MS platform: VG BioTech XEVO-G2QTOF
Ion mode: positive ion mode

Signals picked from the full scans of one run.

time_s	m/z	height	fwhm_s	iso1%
350	1140.350	1.1e3	1	-
350	479.204	5.0e2	2	-
350	563.194	1.2e3	3	31
350	1218.306	7.4e2	1	35
350	493.176	5.2e2	1	-
350	531.206	9.7e2	2	-
350	1219.326	5.2e2	2	47
350	479.214	5.0e2	1	-
350	1039.391	1.3e3	5	60
350	591.151	5.2e2	1	-
350	1122.354	5.1e2	1	-
350	630.279	4.6e2	1	-
350	747.134	6.4e2	4	36
350	649.294	4.8e2	2	-
350	648.282	1.1e3	2	-
350	493.185	7.7e2	2	-
350	221.190	6.7e2	3	-
351	612.263	1.4e3	3	-
351	135.116	4.6e2	3	-
351	651.192	9.4e2	5	-
351	459.165	8.3e2	3	-
351	341.143	4.5e2	2	-
351	1039.412	1.1e3	1	40
351	531.211	1.0e3	2	-
351	1121.372	1.2e3	1	-
351	1022.384	9.7e2	2	33
351	591.156	6.6e2	2	-
351	1141.372	5.2e2	1	-
351	613.270	4.9e2	1	-
352	479.210	4.3e2	1	-
352	612.253	1.0e3	1	-
352	1218.293	5.2e2	1	-
352	1021.382	1.4e3	2	-
352	459.172	7.4e2	1	29
353	1218.339	6.8e2	1	-
353	747.132	6.1e2	4	-
353	643.385	6.9e2	1	-
353	527.194	5.7e2	2	42
353	1021.400	6.9e2	1	-
353	1022.382	6.5e2	2	-
353	513.205	5.8e2	1	-
353	459.158	5.8e2	1	-
353	509.184	1.3e3	1	39
353	527.186	6.6e2	2	46
353	540.217	5.0e2	1	-
353	612.277	4.8e2	1	-
353	539.202	8.4e2	1	-
353	459.163	7.0e2	1	-
354	1039.372	4.6e2	1	-
354	527.203	5.8e2	1	-
354	1217.341	4.7e2	3	-
354	527.193	7.1e2	1	52
354	632.289	9.5e2	1	29
354	539.207	8.4e2	1	-
355	612.168	8.3e2	1	-
355	1121.353	5.3e2	1	-
355	692.240	4.4e2	1	-
355	1140.350	4.9e2	1	-
355	672.211	1.2e3	3	-
355	771.245	9.2e2	1	-
355	1039.395	4.7e2	1	-
355	527.191	6.2e2	2	-
355	692.216	5.3e2	1	-
356	1139.359	8.7e2	1	-
356	530.214	6.6e2	1	-
356	910.433	4.6e2	1	-
356	772.256	4.8e2	1	-
356	1119.378	4.8e2	1	-
356	632.290	5.6e2	1	31
356	772.240	5.3e2	1	46
357	891.433	9.0e2	1	-
357	644.394	7.4e2	1	-
357	469.247	6.3e2	1	-
357	661.399	6.0e2	2	-
357	625.372	5.3e2	2	43
357	771.247	9.5e2	2	-
357	469.240	5.6e2	1	-
357	202.172	4.9e2	2	-
357	221.190	5.0e2	2	-
357	650.190	9.4e2	1	-
357	910.442	6.5e2	2	-
357	109.101	4.5e2	3	-
358	469.247	5.1e2	1	25
358	601.294	7.4e2	2	-
358	661.387	5.0e2	2	-
358	163.039	4.7e2	4	-
358	221.187	4.7e2	1	-
358	565.203	6.1e2	3	-
359	565.194	5.5e2	1	-
359	603.190	5.4e2	3	-
360	610.158	6.7e2	1	-
360	287.238	5.0e2	3	-
360	112.017	5.1e2	2	-
360	269.223	4.9e2	1	-
360	663.268	7.0e2	2	36
360	483.202	1.1e3	1	-
360	565.204	6.4e2	1	-
361	526.203	8.1e2	1	-
361	573.249	8.4e2	1	-
361	269.227	6.3e2	2	-
361	566.150	1.3e3	1	-
361	441.146	5.1e2	1	-
361	662.259	8.1e2	1	-
361	303.567	9.5e2	4	-
361	567.153	6.7e2	3	-
361	1071.379	6.3e2	1	-
361	600.300	5.2e2	1	-
361	570.232	6.2e2	3	-
361	324.078	4.8e2	2	-
362	1070.399	1.4e3	2	-
362	483.201	6.0e2	3	-
362	420.218	4.5e2	1	-
362	645.398	6.4e2	1	-
362	231.050	5.4e2	2	-
362	567.141	4.4e2	1	-
362	573.255	9.7e2	2	27
362	1091.329	7.6e2	3	65
362	1019.363	7.5e2	1	-
362	1071.412	6.7e2	2	-
362	302.565	4.9e2	2	-
362	550.204	1.3e3	3	-
362	379.332	4.6e2	1	-
362	441.151	1.0e3	3	25
362	526.203	8.9e2	1	-
362	645.408	5.3e2	1	-
363	566.155	1.4e3	2	-
363	137.132	1.0e3	3	-
363	151.111	6.9e2	3	-
363	127.038	6.3e2	2	-
363	609.153	5.5e2	1	-
363	570.241	4.8e2	1	-
363	563.210	7.6e2	1	-
363	379.338	5.0e2	1	-
363	523.208	4.5e2	1	-
363	573.247	6.2e2	1	-
363	193.122	9.7e2	3	-
363	603.179	4.7e2	1	-
363	566.143	9.5e2	1	-
363	493.170	6.0e2	1	-
363	133.101	5.1e2	3	-
363	526.209	4.8e2	1	-
364	1070.402	6.5e2	1	-
364	528.193	7.9e2	1	-
364	623.201	5.7e2	1	-
364	529.203	7.8e2	2	26
364	441.148	5.8e2	1	-
365	529.211	5.3e2	1	-
365	629.261	4.6e2	1	51
365	543.272	8.3e2	3	-
365	528.186	6.0e2	1	47
365	572.260	4.6e2	1	-
365	628.258	1.1e3	3	27
366	585.178	6.2e2	3	19
366	565.153	7.4e2	1	-
366	511.193	8.5e2	1	-
366	623.203	8.8e2	1	-
366	634.304	6.3e2	1	25
366	622.204	4.4e2	2	-
367	609.176	4.4e2	1	-
367	634.297	4.5e2	1	-
367	511.186	4.4e2	1	-
367	623.196	1.3e3	4	-
367	634.305	6.7e2	0	-
368	609.170	4.8e2	1	-
369	497.208	5.3e2	1	-
369	510.198	7.2e2	1	-
369	616.291	5.0e2	1	41
369	510.176	1.2e3	1	-
369	112.018	5.7e2	5	-
370	625.256	5.7e2	2	-
370	491.164	4.9e2	1	-
370	604.184	4.7e2	1	-
370	158.961	8.6e2	8	-
370	689.346	7.1e2	1	42
370	203.180	6.4e2	1	-
370	497.218	8.8e2	3	-
370	689.354	6.1e2	1	49
370	169.977	4.4e2	3	-
370	532.252	5.4e2	2	35
370	453.262	4.9e2	1	-
370	690.344	4.9e2	1	53
371	625.249	5.2e2	1	-
371	515.228	6.1e2	2	-
371	226.180	8.7e2	3	-
371	616.291	4.7e2	1	-
371	586.175	5.0e2	2	-
372	546.232	1.1e3	2	-
372	634.308	6.9e2	3	-
372	567.162	9.8e2	2	-
372	467.237	6.4e2	1	-
372	604.188	6.4e2	1	-
372	467.245	7.2e2	2	-
372	689.344	5.1e2	1	-
372	541.205	6.1e2	1	28
373	513.201	4.9e2	2	-
373	465.227	4.8e2	2	-
373	574.263	4.8e2	1	44
373	467.248	4.7e2	0	-
373	493.191	1.2e3	1	-
373	512.197	1.2e3	1	-
